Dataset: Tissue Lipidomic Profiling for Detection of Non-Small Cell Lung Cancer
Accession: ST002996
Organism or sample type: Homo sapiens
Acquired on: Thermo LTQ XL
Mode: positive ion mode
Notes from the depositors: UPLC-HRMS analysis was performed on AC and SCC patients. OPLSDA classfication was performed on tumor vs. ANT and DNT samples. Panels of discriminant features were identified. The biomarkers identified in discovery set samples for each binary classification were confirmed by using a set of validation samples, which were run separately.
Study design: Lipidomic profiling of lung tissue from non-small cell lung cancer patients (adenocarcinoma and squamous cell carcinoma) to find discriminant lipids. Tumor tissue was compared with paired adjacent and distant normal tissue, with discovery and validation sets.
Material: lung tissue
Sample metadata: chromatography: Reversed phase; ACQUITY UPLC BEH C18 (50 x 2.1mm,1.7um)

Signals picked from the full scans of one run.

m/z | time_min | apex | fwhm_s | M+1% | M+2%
699.5421 | 3.93 | 1.1e6 | 19 | - | -
799.5170 | 3.93 | 8.1e5 | 42 | - | -
680.5220 | 3.93 | 7.7e5 | 9 | 52 | -
1151.7037 | 3.93 | 5.4e5 | 16 | - | -
776.2320 | 3.93 | 5.2e5 | 8 | - | -
387.2892 | 3.95 | 6.8e6 | 13 | 27 | -
720.5171 | 3.95 | 4.7e6 | 12 | 36 | 22
795.5160 | 3.95 | 2.9e6 | 15 | 48 | -
869.5314 | 3.95 | 2.7e6 | 13 | 54 | 21
830.4502 | 3.95 | 2.0e6 | 8 | 52 | 22
817.4984 | 3.95 | 9.2e5 | 16 | - | -
410.3990 | 3.95 | 6.0e5 | 8 | - | -
448.3907 | 3.97 | 6.3e6 | 8 | 33 | -
614.4994 | 3.97 | 2.3e6 | 12 | 45 | 17
688.4909 | 3.97 | 1.6e6 | 12 | 44 | -
387.1800 | 3.97 | 1.5e6 | 5 | - | -
851.5210 | 3.97 | 1.4e6 | 14 | 47 | -
762.5287 | 3.97 | 9.0e5 | 19 | 46 | -
432.2380 | 3.97 | 7.9e5 | 6 | - | -
470.3724 | 3.97 | 5.7e5 | 7 | - | -
745.4976 | 3.97 | 5.6e5 | 21 | - | -
796.6282 | 3.97 | 5.6e5 | 59 | - | -
600.5556 | 3.99 | 1.1e6 | 9 | 45 | -
428.3846 | 3.99 | 8.3e5 | 55 | - | -
683.5086 | 3.99 | 6.9e5 | 8 | - | -
746.5327 | 4.01 | 3.6e6 | 18 | 48 | -
1119.0313 | 4.01 | 9.9e5 | 7 | 215 | -
777.5027 | 4.01 | 9.1e5 | 15 | - | -
359.2577 | 4.01 | 6.3e5 | 15 | - | -
854.6258 | 4.01 | 5.7e5 | 9 | - | -
431.3518 | 4.03 | 6.2e6 | 11 | 28 | -
800.5792 | 4.03 | 2.2e6 | 16 | 61 | -
782.5687 | 4.03 | 1.3e6 | 18 | - | -
624.5195 | 4.03 | 1.3e6 | 14 | 54 | -
774.5051 | 4.03 | 8.9e5 | 15 | 52 | -
764.5188 | 4.03 | 8.2e5 | 18 | 46 | -
556.4940 | 4.03 | 7.5e5 | 11 | - | -
698.4727 | 4.03 | 6.5e5 | 27 | 49 | -
489.4047 | 4.03 | 5.3e5 | 7 | - | -
726.5062 | 4.05 | 8.9e6 | 32 | 44 | -
664.4905 | 4.05 | 3.9e6 | 11 | 42 | -
793.4984 | 4.05 | 1.2e6 | 14 | 42 | -
700.5476 | 4.05 | 8.7e5 | 25 | 43 | -
441.4411 | 4.05 | 6.1e5 | 6 | - | -
771.5150 | 4.07 | 4.4e6 | 15 | 42 | -
818.5889 | 4.07 | 6.5e5 | 18 | - | -
768.5147 | 4.07 | 5.2e5 | 19 | - | -
640.5145 | 4.09 | 1.5e6 | 13 | 42 | -
824.5294 | 4.09 | 6.0e5 | 22 | - | -
748.4897 | 4.09 | 5.9e5 | 27 | 45 | -
413.2659 | 4.09 | 5.4e5 | 58 | - | -
656.4623 | 4.11 | 2.3e6 | 13 | 38 | -
924.5588 | 4.11 | 2.2e6 | 13 | 52 | -
647.5033 | 4.11 | 1.6e6 | 16 | - | -
383.3305 | 4.11 | 1.6e6 | 28 | 21 | -
606.4857 | 4.11 | 1.2e6 | 13 | 45 | -
447.3465 | 4.11 | 6.9e5 | 13 | - | -
907.5320 | 4.11 | 6.9e5 | 15 | - | -
521.4566 | 4.11 | 5.9e5 | 23 | - | -
687.5429 | 4.13 | 7.7e6 | 14 | 43 | 11
366.3728 | 4.13 | 5.0e6 | 9 | 26 | -
845.5316 | 4.13 | 1.5e6 | 28 | 52 | -
827.5202 | 4.13 | 6.6e5 | 25 | - | -
705.7218 | 4.13 | 6.1e5 | 5 | - | -
709.5233 | 4.13 | 5.3e5 | 12 | - | -
862.5582 | 4.15 | 5.8e6 | 40 | 48 | -
340.3574 | 4.15 | 3.7e6 | 8 | 25 | -
700.5180 | 4.15 | 2.6e6 | 13 | - | -
784.5836 | 4.15 | 1.1e6 | 12 | 63 | -
1138.7547 | 4.15 | 7.5e5 | 12 | 63 | -
602.4520 | 4.15 | 6.0e5 | 11 | - | -
630.4465 | 4.17 | 3.6e6 | 13 | 36 | -
412.4148 | 4.17 | 1.2e6 | 9 | - | -
803.5432 | 4.17 | 1.1e6 | 11 | - | -
648.5055 | 4.17 | 7.5e5 | 19 | - | -
465.3449 | 4.17 | 6.5e5 | 9 | - | -
646.4211 | 4.17 | 5.4e5 | 13 | - | -
894.5996 | 4.18 | 4.8e6 | 9 | 51 | 15
714.5061 | 4.18 | 4.2e6 | 18 | 39 | -
826.5944 | 4.18 | 1.5e6 | 25 | 52 | -
236.1490 | 4.18 | 9.9e5 | 56 | - | -
741.5540 | 4.18 | 7.9e5 | 14 | - | -
582.5448 | 4.18 | 5.8e5 | 18 | 51 | -
382.4042 | 4.18 | 5.6e5 | 7 | - | -
888.5739 | 4.20 | 6.3e6 | 13 | 59 | 20
389.3047 | 4.20 | 2.8e6 | 35 | 28 | -
871.5468 | 4.20 | 1.6e6 | 13 | 53 | -
701.5204 | 4.20 | 1.4e6 | 11 | - | -
335.2577 | 4.20 | 1.1e6 | 22 | - | -
893.5288 | 4.20 | 5.6e5 | 11 | - | -
691.5379 | 4.22 | 4.8e6 | 12 | 45 | 11
712.5250 | 4.22 | 1.3e6 | 13 | 60 | -
853.5352 | 4.24 | 6.8e5 | 14 | - | -
740.5215 | 4.26 | 2.6e6 | 20 | 43 | -
552.4977 | 4.26 | 2.1e6 | 12 | 37 | -
1156.7253 | 4.26 | 9.0e5 | 8 | 133 | -
710.4736 | 4.26 | 7.0e5 | 12 | - | -
660.4953 | 4.28 | 3.2e6 | 12 | 43 | -
813.5462 | 4.28 | 3.1e6 | 20 | - | -
751.5080 | 4.28 | 1.3e6 | 30 | - | -
734.5336 | 4.28 | 1.2e6 | 16 | - | -
125.0710 | 4.28 | 6.7e5 | 162 | - | -
103.1121 | 4.30 | 4.2e6 | 113 | 9 | -
414.4300 | 4.30 | 1.5e6 | 16 | 31 | -
547.4718 | 4.30 | 1.4e6 | 31 | - | -
796.5483 | 4.30 | 1.1e6 | 14 | - | -
724.4880 | 4.32 | 2.5e6 | 17 | 49 | -
786.5035 | 4.32 | 1.7e6 | 9 | 40 | -
592.4327 | 4.32 | 1.7e6 | 12 | 29 | -
650.5340 | 4.32 | 1.4e6 | 9 | 57 | -
512.8121 | 4.32 | 9.3e5 | 9 | - | -
832.5109 | 4.32 | 6.0e5 | 15 | - | -
766.4776 | 4.32 | 5.9e5 | 15 | - | -
566.4173 | 4.34 | 7.3e6 | 14 | 28 | 9
736.4894 | 4.34 | 5.0e6 | 14 | 56 | -
363.2890 | 4.34 | 4.5e6 | 44 | 28 | -
900.5588 | 4.34 | 3.0e6 | 20 | - | -
1164.9357 | 4.34 | 9.8e5 | 8 | - | -
739.5334 | 4.34 | 7.8e5 | 14 | - | -
343.2951 | 4.34 | 7.1e5 | 22 | - | -
535.4899 | 4.34 | 5.5e5 | 10 | - | -
874.5430 | 4.36 | 2.6e6 | 15 | - | -
711.4936 | 4.36 | 2.0e6 | 9 | - | -
128.1238 | 4.36 | 1.9e6 | 13 | - | -
556.5097 | 4.36 | 1.2e6 | 14 | 59 | -
367.3356 | 4.36 | 1.1e6 | 15 | - | -
738.5297 | 4.36 | 8.4e5 | 7 | - | -
291.2163 | 4.36 | 8.3e5 | 53 | - | -
684.4827 | 4.36 | 7.4e5 | 7 | - | -
555.5135 | 4.36 | 6.2e5 | 12 | - | -
128.3747 | 4.36 | 5.4e5 | 13 | - | -
653.4401 | 4.38 | 3.8e6 | 9 | 50 | -
597.4875 | 4.38 | 3.2e6 | 14 | 41 | -
744.5150 | 4.38 | 2.8e6 | 12 | 53 | -
512.1867 | 4.38 | 1.3e6 | 10 | - | -
275.2579 | 4.38 | 1.2e6 | 140 | - | -
283.2628 | 4.38 | 6.6e5 | 15 | - | -
102.0917 | 4.40 | 4.3e6 | 217 | - | -
800.5190 | 4.40 | 3.1e6 | 20 | 55 | -
843.5135 | 4.40 | 2.3e6 | 14 | 50 | -
418.4034 | 4.40 | 9.7e5 | 13 | - | -
996.6446 | 4.40 | 7.1e5 | 10 | - | -
548.4757 | 4.40 | 6.0e5 | 31 | - | -
858.4809 | 4.42 | 2.3e6 | 9 | 75 | 34
875.5456 | 4.42 | 1.5e6 | 17 | - | -
857.5157 | 4.42 | 1.2e6 | 16 | 64 | -
777.5057 | 4.42 | 1.0e6 | 15 | - | -
534.4842 | 4.42 | 9.8e5 | 15 | - | -
116.1436 | 4.42 | 7.0e5 | 46 | - | -
794.5298 | 4.42 | 6.6e5 | 8 | - | -
261.2423 | 4.42 | 6.3e5 | 142 | - | -
802.5351 | 4.44 | 3.1e6 | 14 | - | -
698.4981 | 4.44 | 1.9e6 | 12 | 42 | -
386.3503 | 4.44 | 1.1e6 | 7 | - | -
808.5835 | 4.44 | 6.3e5 | 22 | - | -
341.2954 | 4.44 | 5.9e5 | 13 | - | -
818.5022 | 4.44 | 5.8e5 | 14 | - | -
876.5516 | 4.46 | 4.1e6 | 13 | 51 | -
803.5183 | 4.46 | 3.7e6 | 17 | - | -
776.5789 | 4.46 | 3.6e6 | 13 | 54 | -
750.5059 | 4.46 | 3.3e6 | 30 | - | -
355.2839 | 4.46 | 1.0e6 | 7 | - | -
801.6458 | 4.46 | 8.1e5 | 15 | - | -
162.0759 | 4.46 | 5.4e5 | 67 | - | -
870.5990 | 4.48 | 5.5e6 | 10 | 62 | 23
901.5618 | 4.48 | 2.1e6 | 16 | - | -
574.4905 | 4.48 | 1.9e6 | 9 | - | -
521.3800 | 4.48 | 1.2e6 | 6 | - | -
782.4959 | 4.48 | 1.0e6 | 15 | 59 | -
736.5462 | 4.48 | 7.4e5 | 8 | - | -
119.1068 | 4.48 | 7.4e5 | 93 | - | -
327.2527 | 4.48 | 7.3e5 | 12 | - | -
760.4914 | 4.48 | 6.6e5 | 5 | - | -
726.5631 | 4.48 | 5.6e5 | 25 | - | -
537.3543 | 4.48 | 5.6e5 | 5 | - | -
623.5025 | 4.50 | 3.4e6 | 19 | - | -
826.5343 | 4.50 | 3.3e6 | 20 | 65 | -
737.5791 | 4.50 | 1.1e6 | 6 | - | -
762.5329 | 4.50 | 1.1e6 | 9 | - | -
482.4563 | 4.50 | 9.8e5 | 7 | - | -
528.4978 | 4.50 | 9.7e5 | 10 | - | -
833.5162 | 4.50 | 9.5e5 | 42 | - | -
802.5903 | 4.50 | 9.0e5 | 8 | - | -
851.5459 | 4.50 | 8.8e5 | 16 | - | -
1039.6397 | 4.50 | 8.0e5 | 9 | - | -
285.2421 | 4.50 | 5.9e5 | 12 | - | -
880.5834 | 4.51 | 8.2e6 | 9 | 61 | 17
102.0917 | 4.51 | 4.4e6 | 12 | - | -
713.4973 | 4.51 | 3.0e6 | 8 | - | -
168.8832 | 4.51 | 1.7e6 | 9 | - | -
847.5477 | 4.51 | 1.4e6 | 14 | 58 | -
464.4457 | 4.51 | 1.2e6 | 7 | - | -
859.5312 | 4.51 | 7.5e5 | 22 | - | -
169.1339 | 4.51 | 6.7e5 | 14 | - | -
767.4828 | 4.51 | 5.8e5 | 14 | - | -
864.5735 | 4.53 | 4.1e6 | 20 | 60 | -
365.3048 | 4.53 | 9.0e5 | 13 | - | -
718.4994 | 4.53 | 6.4e5 | 9 | - | -
496.3391 | 4.53 | 5.4e5 | 23 | - | -
716.4622 | 4.55 | 2.3e6 | 8 | 45 | -
721.5846 | 4.55 | 1.9e6 | 10 | 44 | -
585.4870 | 4.55 | 9.3e5 | 8 | - | -
1190.0014 | 4.55 | 8.3e5 | 6 | - | -
360.3622 | 4.55 | 5.6e5 | 87 | - | -
169.8748 | 4.55 | 5.1e5 | 6 | - | -
169.6240 | 4.57 | 1.3e6 | 9 | - | -
678.0192 | 4.57 | 7.8e5 | 8 | - | -
295.2268 | 4.57 | 5.3e5 | 33 | - | -
126.0549 | 4.57 | 5.1e5 | 9 | - | -
736.5592 | 4.59 | 2.3e6 | 8 | 46 | -
834.5902 | 4.59 | 1.7e6 | 17 | - | -
866.5844 | 4.59 | 1.2e6 | 14 | - | -
785.5092 | 4.59 | 1.1e6 | 9 | - | -
172.1330 | 4.61 | 9.6e5 | 198 | - | -
116.1435 | 4.61 | 7.4e5 | 5 | - | -
846.5988 | 4.63 | 1.3e6 | 11 | 68 | -
490.4613 | 4.63 | 1.2e6 | 7 | - | -
649.5207 | 4.63 | 8.4e5 | 17 | - | -
269.2109 | 4.63 | 5.1e5 | 178 | - | -
724.5436 | 4.65 | 6.3e6 | 9 | 25 | -
620.5005 | 4.65 | 5.3e6 | 10 | 39 | -
102.0917 | 4.65 | 4.8e6 | 25 | - | -
648.4953 | 4.65 | 2.3e6 | 8 | - | -
739.5118 | 4.65 | 1.7e6 | 15 | - | -
824.5785 | 4.65 | 1.0e6 | 93 | - | -
721.5003 | 4.65 | 6.3e5 | 5 | - | -
361.2732 | 4.67 | 6.7e6 | 16 | 33 | -
1169.7140 | 4.67 | 5.8e6 | 10 | 70 | 26
798.5658 | 4.67 | 3.8e6 | 22 | 68 | -
797.5305 | 4.67 | 3.6e6 | 15 | 42 | -
508.4719 | 4.67 | 1.9e6 | 13 | 35 | -
823.5429 | 4.67 | 1.8e6 | 35 | - | -
175.3870 | 4.67 | 1.6e6 | 13 | - | -
742.4787 | 4.67 | 1.6e6 | 20 | - | -
734.5310 | 4.67 | 1.3e6 | 7 | - | -
701.0471 | 4.67 | 1.1e6 | 8 | - | -
628.5863 | 4.67 | 9.9e5 | 14 | - | -
175.6379 | 4.67 | 6.4e5 | 11 | - | -
184.0673 | 4.67 | 5.1e5 | 19 | - | -
736.4904 | 4.69 | 5.1e6 | 14 | 49 | -
103.1121 | 4.69 | 3.7e6 | 11 | - | -
311.2577 | 4.69 | 2.6e6 | 21 | - | -
812.5873 | 4.69 | 1.0e6 | 10 | - | -
786.5731 | 4.69 | 6.1e5 | 11 | - | -
776.5197 | 4.71 | 4.3e6 | 8 | 41 | -
812.5186 | 4.71 | 4.1e6 | 9 | 54 | -
852.5496 | 4.71 | 2.4e6 | 13 | 72 | -
738.5416 | 4.71 | 1.9e6 | 9 | 47 | -
788.5425 | 4.73 | 8.4e6 | 13 | 40 | -
573.4869 | 4.73 | 3.8e6 | 28 | - | -
764.5439 | 4.73 | 3.4e6 | 15 | - | -
850.5427 | 4.73 | 1.6e6 | 14 | 73 | -
184.0683 | 4.73 | 5.6e5 | 15 | - | -
313.2733 | 4.75 | 6.2e6 | 14 | 22 | -
771.5147 | 4.75 | 3.2e6 | 18 | 27 | -
841.5768 | 4.75 | 2.2e6 | 17 | - | -
860.6074 | 4.75 | 1.3e6 | 15 | 54 | -
758.5490 | 4.75 | 6.9e5 | 6 | - | -
716.5655 | 4.75 | 6.7e5 | 7 | - | -
188.6316 | 4.75 | 5.9e5 | 8 | - | -
328.3206 | 4.75 | 5.9e5 | 9 | - | -
599.5030 | 4.77 | 7.4e6 | 18 | 42 | -
596.4921 | 4.77 | 2.8e6 | 13 | - | -
748.5207 | 4.77 | 1.1e6 | 13 | - | -
888.6180 | 4.79 | 8.8e5 | 7 | - | -
341.2952 | 4.79 | 7.2e5 | 11 | - | -
698.5557 | 4.81 | 1.0e6 | 19 | - | -
826.5940 | 4.81 | 7.7e5 | 8 | - | -
726.5388 | 4.81 | 6.1e5 | 8 | - | -
719.5693 | 4.83 | 3.0e6 | 13 | 56 | -
100.0608 | 4.83 | 2.5e6 | 9 | - | -
100.1720 | 4.83 | 1.4e6 | 6 | - | -
758.4958 | 4.83 | 1.2e6 | 12 | 60 | -
704.0085 | 4.83 | 1.1e6 | 19 | - | -
842.5861 | 4.83 | 1.1e6 | 21 | - | -
824.5495 | 4.83 | 9.9e5 | 6 | - | -
518.4927 | 4.83 | 5.9e5 | 15 | - | -
727.5407 | 4.83 | 5.7e5 | 7 | - | -
737.5791 | 4.85 | 2.2e6 | 8 | 42 | -
626.5355 | 4.85 | 1.7e6 | 15 | 60 | -
364.2922 | 4.85 | 1.4e6 | 12 | - | -
566.5142 | 4.85 | 9.0e5 | 9 | - | -
176.1278 | 4.87 | 2.2e6 | 33 | - | -
862.6242 | 4.87 | 1.9e6 | 8 | 52 | -
705.0269 | 4.87 | 1.3e6 | 11 | - | -
176.3788 | 4.87 | 9.2e5 | 18 | - | -
700.5706 | 4.88 | 4.8e6 | 8 | - | -
681.4723 | 4.88 | 2.1e6 | 9 | - | -
657.2352 | 4.88 | 2.0e6 | 9 | - | -
1135.7083 | 4.88 | 1.8e6 | 6 | - | -
909.5485 | 4.88 | 1.5e6 | 7 | - | -
705.0420 | 4.88 | 1.3e6 | 9 | - | -
274.0919 | 4.88 | 1.2e6 | 8 | - | -
817.5741 | 4.88 | 1.1e6 | 12 | - | -
896.6140 | 4.88 | 8.5e5 | 8 | - | -
636.4583 | 4.88 | 8.0e5 | 6 | - | -
926.5729 | 4.90 | 4.2e6 | 11 | 69 | 28
520.5086 | 4.90 | 3.3e6 | 7 | 33 | -
880.5827 | 4.90 | 2.6e6 | 15 | 63 | -
682.5604 | 4.90 | 2.4e6 | 9 | 52 | -
526.4835 | 4.90 | 6.9e5 | 7 | - | -
698.4982 | 4.92 | 8.8e6 | 9 | 46 | 12
649.5195 | 4.92 | 4.6e6 | 9 | 34 | 18
445.3670 | 4.94 | 2.9e6 | 28 | 28 | -
102.1281 | 4.94 | 2.6e6 | 6 | - | -
731.0676 | 4.94 | 1.2e6 | 12 | - | -
652.5495 | 4.94 | 8.1e5 | 9 | - | -
442.4000 | 4.96 | 2.1e6 | 9 | - | -
130.1590 | 4.96 | 1.3e6 | 6 | - | -
730.4698 | 5.02 | 6.1e6 | 25 | - | -
762.5724 | 5.02 | 4.1e6 | 11 | 49 | -
585.5643 | 5.02 | 1.5e6 | 13 | - | -
516.4231 | 5.02 | 1.4e6 | 8 | - | -
800.5814 | 5.02 | 1.2e6 | 10 | - | -
814.6022 | 5.04 | 7.2e6 | 7 | 55 | -
864.6212 | 5.04 | 5.1e6 | 8 | - | -
768.4945 | 5.04 | 3.7e6 | 10 | - | -
201.8901 | 5.04 | 1.1e6 | 10 | - | -
834.5271 | 5.06 | 6.8e6 | 15 | - | -
746.5089 | 5.06 | 5.9e6 | 8 | 62 | -
406.3288 | 5.06 | 4.5e6 | 13 | 41 | -
769.4985 | 5.06 | 3.6e6 | 7 | - | -
368.4248 | 5.06 | 3.2e6 | 14 | - | -
148.0602 | 5.06 | 3.0e6 | 7 | - | -
599.4093 | 5.06 | 2.9e6 | 10 | - | -
844.5218 | 5.06 | 2.8e6 | 5 | - | -
905.5124 | 5.06 | 2.4e6 | 5 | - | -
189.1354 | 5.06 | 2.0e6 | 23 | - | -
104.0709 | 5.06 | 1.5e6 | 17 | - | -
672.5400 | 5.06 | 1.4e6 | 12 | - | -
809.5174 | 5.08 | 8.9e6 | 9 | - | -
750.5648 | 5.08 | 8.8e6 | 10 | 49 | -
773.5293 | 5.08 | 8.6e6 | 8 | - | -
826.5423 | 5.08 | 8.1e6 | 7 | 63 | -
818.5676 | 5.08 | 7.7e6 | 15 | - | -
313.2733 | 5.08 | 5.7e6 | 10 | - | -
819.5146 | 5.08 | 5.7e6 | 6 | - | -
736.5831 | 5.08 | 5.0e6 | 14 | 70 | -
816.5732 | 5.08 | 5.0e6 | 10 | - | -
662.4760 | 5.08 | 4.9e6 | 10 | 53 | -
636.4961 | 5.08 | 4.8e6 | 10 | 34 | -
814.5610 | 5.08 | 4.7e6 | 13 | 48 | -
821.5291 | 5.08 | 3.9e6 | 9 | 52 | -
835.5960 | 5.08 | 3.8e6 | 8 | - | -
162.0758 | 5.08 | 3.6e6 | 6 | - | -
734.5713 | 5.08 | 3.6e6 | 8 | 60 | -
727.5732 | 5.08 | 3.5e6 | 22 | 62 | -
812.5400 | 5.08 | 3.2e6 | 7 | - | -
890.5908 | 5.08 | 2.6e6 | 7 | - | -
201.6393 | 5.08 | 2.3e6 | 9 | - | -
540.5342 | 5.08 | 2.0e6 | 20 | - | -
755.9828 | 5.08 | 1.6e6 | 15 | - | -
651.5674 | 5.08 | 1.0e6 | 10 | - | -
363.2890 | 5.10 | 6.2e6 | 9 | - | -
736.5480 | 5.10 | 5.8e6 | 7 | 36 | -
845.5288 | 5.10 | 5.7e6 | 8 | - | -
838.6056 | 5.10 | 5.5e6 | 10 | 58 | -
182.6317 | 5.10 | 3.6e6 | 23 | - | -
662.5110 | 5.10 | 3.5e6 | 9 | - | -
698.5547 | 5.10 | 2.9e6 | 9 | - | -
729.9934 | 5.10 | 2.4e6 | 18 | - | -
552.4389 | 5.10 | 1.8e6 | 7 | - | -
124.9999 | 5.12 | 8.0e6 | 16 | - | -
387.2889 | 5.12 | 7.7e6 | 7 | 37 | -
881.5143 | 5.12 | 6.9e6 | 6 | 61 | -
784.5632 | 5.12 | 5.1e6 | 8 | - | -
823.5450 | 5.12 | 3.9e6 | 7 | - | -
730.4510 | 5.12 | 3.5e6 | 19 | - | -
195.1354 | 5.12 | 3.4e6 | 9 | - | -
162.1122 | 5.12 | 3.0e6 | 10 | - | -
731.0815 | 5.12 | 2.1e6 | 9 | - | -
840.6120 | 5.14 | 6.1e6 | 13 | 61 | -
185.0572 | 5.14 | 4.8e6 | 16 | - | -
118.0864 | 5.14 | 3.9e6 | 15 | - | -
144.1017 | 5.14 | 3.3e6 | 20 | - | -
236.1489 | 5.14 | 2.2e6 | 13 | - | -
526.5194 | 5.14 | 2.1e6 | 18 | - | -
182.8826 | 5.14 | 1.7e6 | 24 | - | -
226.1198 | 5.14 | 1.7e6 | 15 | - | -
788.5562 | 5.14 | 1.6e6 | 11 | - | -
731.0664 | 5.14 | 1.4e6 | 11 | - | -
189.3862 | 5.14 | 1.4e6 | 17 | - | -
819.5703 | 5.15 | 4.7e6 | 15 | - | -
159.0415 | 5.15 | 4.3e6 | 16 | - | -
195.3863 | 5.15 | 1.5e6 | 14 | - | -
172.3870 | 5.15 | 1.3e6 | 10 | - | -
383.3302 | 5.17 | 4.6e6 | 14 | 32 | -
283.2821 | 5.17 | 1.2e6 | 14 | - | -
752.5578 | 5.19 | 4.2e6 | 10 | - | -
712.5254 | 5.19 | 3.0e6 | 9 | - | -
757.1120 | 5.19 | 1.2e6 | 9 | - | -
710.5475 | 5.19 | 1.1e6 | 9 | - | -
721.5846 | 5.21 | 9.0e6 | 10 | 44 | 10
738.5400 | 5.21 | 2.2e6 | 13 | - | -
381.3147 | 5.21 | 1.4e6 | 8 | - | -
173.1279 | 5.21 | 1.1e6 | 11 | - | -
100.2841 | 5.21 | 1.0e6 | 5 | - | -
381.0789 | 5.23 | 1.1e6 | 12 | - | -
713.5296 | 5.25 | 1.3e6 | 14 | - | -
100.3960 | 5.25 | 8.1e5 | 13 | - | -
